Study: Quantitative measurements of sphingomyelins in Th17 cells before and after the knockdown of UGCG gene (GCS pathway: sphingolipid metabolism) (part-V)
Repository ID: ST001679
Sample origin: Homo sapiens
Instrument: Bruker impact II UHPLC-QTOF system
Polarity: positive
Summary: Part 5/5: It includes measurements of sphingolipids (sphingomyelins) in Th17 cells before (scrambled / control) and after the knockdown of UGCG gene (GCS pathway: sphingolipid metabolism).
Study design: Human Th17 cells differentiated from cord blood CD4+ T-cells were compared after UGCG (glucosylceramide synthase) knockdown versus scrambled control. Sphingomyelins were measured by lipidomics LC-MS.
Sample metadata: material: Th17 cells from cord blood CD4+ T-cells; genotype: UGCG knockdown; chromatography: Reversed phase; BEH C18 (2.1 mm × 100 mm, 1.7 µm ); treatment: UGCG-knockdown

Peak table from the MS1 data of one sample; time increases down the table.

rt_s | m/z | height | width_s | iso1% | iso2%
251 | 610.486 | 1.3e3 | 4 | 33 | -
251 | 734.552 | 1.0e3 | 5 | 45 | -
251 | 259.188 | 4.2e3 | 4 | 25 | -
251 | 433.235 | 2.4e3 | 4 | 27 | 52
251 | 241.177 | 2.1e3 | 4 | - | -
251 | 750.522 | 1.8e3 | 4 | 62 | -
251 | 1080.784 | 8.2e2 | 4 | 77 | -
251 | 825.063 | 7.1e2 | 5 | - | -
252 | 359.312 | 3.0e3 | 5 | 28 | -
252 | 341.303 | 3.0e3 | 4 | 21 | -
252 | 371.098 | 2.5e3 | 7 | 26 | 23
252 | 379.202 | 1.3e3 | 5 | - | -
252 | 494.438 | 1.2e3 | 7 | 41 | -
252 | 640.531 | 8.4e2 | 6 | - | -
253 | 566.458 | 1.5e3 | 5 | - | -
253 | 802.549 | 1.0e3 | 7 | 101 | -
253 | 1036.761 | 9.6e2 | 4 | 71 | -
253 | 954.551 | 8.5e2 | 6 | - | -
253 | 953.545 | 8.3e2 | 7 | - | -
253 | 939.587 | 2.1e3 | 5 | 71 | 29
253 | 478.174 | 1.1e3 | 4 | - | -
253 | 240.964 | 1.1e3 | 44 | - | -
254 | 392.370 | 2.3e3 | 4 | 29 | -
254 | 537.384 | 1.1e3 | 6 | - | -
254 | 401.338 | 7.4e2 | 5 | - | -
254 | 780.536 | 1.2e3 | 7 | 75 | -
255 | 395.252 | 1.4e3 | 5 | - | -
255 | 992.735 | 1.2e3 | 4 | 75 | -
255 | 800.577 | 1.0e3 | 13 | 53 | -
255 | 515.369 | 9.0e2 | 4 | - | -
255 | 379.279 | 8.7e2 | 5 | - | -
256 | 433.384 | 3.8e3 | 6 | 41 | 9
256 | 448.116 | 1.8e3 | 4 | - | -
256 | 489.141 | 1.4e3 | 4 | - | -
256 | 374.323 | 7.7e2 | 5 | - | -
256 | 781.539 | 7.2e2 | 7 | - | -
256 | 522.433 | 2.1e3 | 5 | 31 | -
256 | 759.024 | 1.0e3 | 6 | - | -
256 | 325.310 | 6.9e2 | 4 | - | -
257 | 483.373 | 3.1e3 | 5 | 80 | -
257 | 521.114 | 2.3e3 | 4 | 46 | 30
257 | 948.711 | 1.5e3 | 4 | 67 | -
257 | 538.141 | 1.3e3 | 5 | 50 | -
257 | 596.505 | 1.0e3 | 6 | - | -
257 | 450.412 | 2.8e3 | 5 | 28 | -
257 | 723.137 | 1.9e3 | 4 | 62 | 65
257 | 736.509 | 1.3e3 | 6 | 78 | -
257 | 353.300 | 1.2e3 | 5 | - | -
257 | 660.395 | 1.0e3 | 4 | 46 | -
258 | 331.317 | 2.1e3 | 5 | - | -
258 | 440.355 | 7.8e2 | 24 | - | -
258 | 473.314 | 7.0e2 | 6 | - | -
259 | 983.555 | 2.0e3 | 4 | 66 | 27
259 | 461.360 | 1.8e3 | 5 | 53 | -
259 | 904.685 | 1.8e3 | 5 | 65 | -
259 | 968.679 | 8.8e2 | 4 | 72 | -
259 | 698.572 | 8.8e2 | 4 | - | -
259 | 478.406 | 1.6e3 | 4 | - | -
259 | 493.357 | 7.9e2 | 6 | 59 | -
260 | 552.479 | 1.0e3 | 6 | 37 | -
260 | 423.319 | 7.3e2 | 5 | - | -
260 | 714.496 | 1.2e3 | 7 | 78 | -
260 | 242.923 | 1.1e3 | 54 | - | -
261 | 489.309 | 2.5e3 | 4 | 39 | -
261 | 860.660 | 2.3e3 | 5 | 50 | 20
261 | 562.246 | 1.6e3 | 4 | - | -
261 | 527.264 | 1.1e3 | 4 | 33 | -
261 | 517.351 | 8.3e2 | 5 | - | -
261 | 497.254 | 3.9e3 | 4 | 34 | 12
261 | 476.325 | 2.0e3 | 4 | 38 | -
261 | 481.281 | 1.3e3 | 5 | 28 | -
261 | 434.382 | 1.2e3 | 4 | - | -
261 | 692.483 | 1.1e3 | 9 | 78 | -
261 | 564.245 | 8.5e2 | 4 | - | -
261 | 417.354 | 7.3e2 | 6 | - | -
262 | 457.304 | 2.8e3 | 5 | 39 | -
262 | 400.285 | 1.9e3 | 13 | - | -
262 | 441.330 | 1.8e3 | 5 | 37 | -
262 | 439.342 | 1.1e3 | 5 | - | -
262 | 421.214 | 1.3e3 | 10 | 27 | -
262 | 801.548 | 1.3e3 | 3 | 64 | -
262 | 617.461 | 7.3e2 | 5 | - | -
263 | 816.635 | 2.7e3 | 4 | 61 | -
263 | 924.653 | 1.1e3 | 4 | 85 | -
263 | 254.158 | 9.8e2 | 8 | - | -
263 | 348.276 | 9.2e2 | 4 | - | -
263 | 402.337 | 8.2e2 | 4 | - | -
263 | 384.328 | 7.9e2 | 6 | - | -
263 | 424.318 | 9.1e2 | 5 | - | -
263 | 670.972 | 8.6e2 | 6 | - | -
263 | 283.048 | 7.5e2 | 27 | - | -
263 | 401.287 | 7.0e2 | 12 | - | -
264 | 440.292 | 1.1e3 | 6 | - | -
264 | 466.308 | 7.2e2 | 5 | - | -
264 | 483.214 | 1.1e3 | 6 | - | -
264 | 411.283 | 8.7e2 | 4 | - | -
264 | 389.359 | 8.2e2 | 9 | - | -
265 | 772.609 | 2.9e3 | 4 | 47 | -
265 | 508.453 | 2.7e3 | 7 | 36 | -
265 | 670.470 | 9.1e2 | 8 | - | -
265 | 734.527 | 8.0e2 | 4 | - | -
265 | 467.240 | 6.9e2 | 3 | - | -
265 | 880.627 | 1.1e3 | 4 | 58 | -
265 | 395.310 | 9.9e2 | 4 | - | -
266 | 596.506 | 6.8e2 | 7 | - | -
266 | 368.327 | 6.8e2 | 7 | - | -
266 | 674.471 | 1.1e3 | 9 | 53 | -
267 | 794.586 | 1.9e3 | 4 | 45 | -
267 | 467.406 | 8.0e2 | 5 | - | -
268 | 728.583 | 2.8e3 | 4 | 40 | -
268 | 302.248 | 1.3e3 | 4 | - | -
268 | 610.521 | 9.4e2 | 7 | - | -
269 | 332.136 | 7.6e2 | 18 | - | -
269 | 509.320 | 3.9e3 | 4 | 30 | 15
269 | 488.391 | 2.7e3 | 4 | 41 | -
269 | 836.602 | 1.0e3 | 5 | 72 | -
270 | 684.557 | 3.3e3 | 5 | 37 | 11
270 | 493.348 | 1.1e3 | 5 | - | -
270 | 585.387 | 8.9e2 | 8 | - | -
271 | 345.333 | 2.2e3 | 5 | 24 | -
271 | 840.633 | 7.1e2 | 4 | 68 | -
271 | 566.495 | 2.1e3 | 6 | 42 | -
272 | 457.441 | 1.2e3 | 5 | - | -
272 | 437.432 | 1.0e3 | 7 | - | -
272 | 640.531 | 2.7e3 | 5 | 52 | -
272 | 396.323 | 1.0e3 | 8 | - | -
272 | 475.387 | 7.8e2 | 5 | - | -
272 | 594.412 | 7.4e2 | 7 | 64 | -
273 | 595.424 | 1.1e3 | 6 | 59 | -
273 | 786.562 | 1.1e3 | 13 | 51 | -
273 | 456.438 | 4.1e3 | 4 | - | -
274 | 312.323 | 2.7e3 | 5 | - | -
274 | 792.572 | 1.0e3 | 4 | - | -
274 | 860.589 | 9.6e2 | 6 | 55 | -
274 | 497.231 | 9.2e2 | 7 | - | -
274 | 700.484 | 6.9e2 | 15 | - | -
274 | 519.135 | 4.4e3 | 4 | 49 | 32
274 | 522.260 | 3.7e3 | 6 | 36 | 41
274 | 608.461 | 3.2e3 | 5 | 43 | -
274 | 410.195 | 3.0e3 | 8 | 32 | 18
274 | 409.198 | 1.7e3 | 6 | - | -
274 | 642.206 | 1.7e3 | 4 | 52 | 51
274 | 601.419 | 9.9e2 | 6 | - | -
275 | 596.505 | 3.5e3 | 5 | 34 | -
275 | 491.172 | 2.2e3 | 4 | 28 | 81
275 | 525.225 | 1.3e3 | 4 | 35 | 84
275 | 452.145 | 9.5e2 | 3 | - | -
275 | 551.367 | 8.2e2 | 8 | - | -
275 | 329.241 | 7.4e2 | 4 | - | -
275 | 437.299 | 2.2e3 | 13 | - | -
275 | 307.258 | 1.5e3 | 4 | - | -
275 | 450.146 | 1.1e3 | 4 | - | -
275 | 796.609 | 8.4e2 | 4 | 52 | -
275 | 746.452 | 7.4e2 | 3 | - | -
276 | 399.344 | 3.2e3 | 10 | 34 | -
276 | 367.315 | 3.1e3 | 4 | 32 | -
276 | 310.232 | 2.7e3 | 37 | - | -
276 | 706.511 | 1.6e3 | 3 | 52 | 59
276 | 293.171 | 7.0e2 | 21 | - | -
276 | 321.312 | 2.3e3 | 4 | - | -
276 | 383.288 | 1.7e3 | 5 | - | -
276 | 467.309 | 1.5e3 | 5 | 39 | -
276 | 508.188 | 1.5e3 | 4 | - | -
276 | 498.158 | 1.0e3 | 4 | - | -
276 | 545.274 | 6.9e2 | 4 | - | -
277 | 421.325 | 2.5e3 | 10 | 35 | -
277 | 468.247 | 1.7e3 | 4 | 29 | -
277 | 500.156 | 1.2e3 | 4 | - | -
277 | 510.187 | 1.0e3 | 5 | - | -
277 | 398.370 | 9.2e2 | 4 | - | -
277 | 451.335 | 8.3e2 | 4 | - | -
277 | 624.536 | 1.7e3 | 6 | - | -
277 | 275.161 | 1.1e3 | 10 | - | -
277 | 816.565 | 1.1e3 | 9 | 57 | -
277 | 573.413 | 9.0e2 | 5 | 82 | -
277 | 838.577 | 7.4e2 | 7 | 86 | -
277 | 565.398 | 7.1e2 | 8 | - | -
278 | 552.479 | 3.7e3 | 4 | 40 | -
278 | 493.326 | 1.5e3 | 3 | 39 | -
278 | 750.558 | 1.1e3 | 6 | 59 | -
278 | 414.300 | 9.8e2 | 14 | - | -
278 | 599.402 | 1.7e3 | 5 | 56 | -
278 | 365.300 | 1.2e3 | 5 | - | -
278 | 455.309 | 1.0e3 | 11 | - | -
278 | 244.113 | 7.8e2 | 21 | - | -
279 | 343.317 | 1.1e3 | 5 | - | -
279 | 625.540 | 7.5e2 | 5 | - | -
279 | 564.399 | 7.1e2 | 4 | - | -
279 | 381.273 | 9.0e2 | 6 | - | -
279 | 817.066 | 8.1e2 | 8 | - | -
280 | 551.398 | 1.1e3 | 5 | 56 | -
280 | 514.415 | 8.9e2 | 4 | - | -
281 | 493.346 | 3.9e3 | 4 | 27 | -
281 | 553.404 | 3.2e3 | 8 | 40 | 12
281 | 403.375 | 2.9e3 | 6 | - | -
281 | 528.470 | 1.3e3 | 4 | 37 | -
281 | 270.240 | 1.0e3 | 4 | - | -
281 | 327.250 | 9.7e2 | 4 | - | -
281 | 513.412 | 2.0e3 | 7 | - | -
281 | 611.403 | 8.8e2 | 8 | - | -
